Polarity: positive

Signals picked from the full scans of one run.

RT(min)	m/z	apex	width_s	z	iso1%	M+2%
0.92	129.059	3.3e1	4	-	-	-
0.93	432.177	4.0e1	3	-	-	-
0.93	1081.277	1.8e1	3	-	-	-
0.94	462.196	3.3e1	5	-	-	-
0.94	143.039	1.7e1	5	-	-	-
0.95	713.194	3.8e1	3	-	-	-
0.95	115.043	3.8e1	4	-	-	-
0.95	1578.989	3.5e1	3	-	-	-
0.95	133.064	3.2e1	4	-	-	-
0.95	414.054	3.1e1	4	-	-	-
0.95	204.089	2.5e1	4	-	-	-
0.96	146.094	4.3e1	2	-	-	-
0.96	525.671	3.5e1	2	-	-	-
0.96	134.053	3.4e1	5	-	-	-
0.96	542.145	3.4e1	5	-	-	-
0.96	370.090	1.9e1	4	-	-	-
0.96	1543.347	2.9e1	2	-	-	-
0.97	776.108	4.4e1	4	-	-	-
0.97	799.139	4.0e1	3	-	-	-
0.97	322.092	3.9e1	8	-	-	-
0.97	837.139	3.8e1	6	-	-	-
0.97	397.053	3.0e1	7	-	-	-
0.97	230.990	1.9e1	2	-	-	-
0.97	743.118	1.2e1	4	-	-	-
0.98	531.062	4.2e1	3	-	-	-
0.98	451.063	1.5e1	2	-	-	-
0.99	210.950	2.9e1	5	-	-	-
0.99	1216.189	1.1e1	3	-	-	-
1.00	519.019	3.0e1	5	-	-	-
1.01	643.183	3.5e1	5	-	-	-
1.01	279.045	1.9e1	3	-	-	-
1.01	185.014	2.9e1	3	-	-	-
1.01	157.015	2.9e1	9	-	-	-
1.01	494.010	2.7e1	3	-	-	-
1.01	133.069	9.1e0	4	-	-	-
1.02	495.023	3.2e1	4	-	-	-
1.02	324.018	2.3e1	4	-	-	-
1.04	134.050	1.9e1	5	-	-	-
1.07	369.014	1.2e1	7	-	-	-
1.07	303.023	8.1e0	4	-	-	-
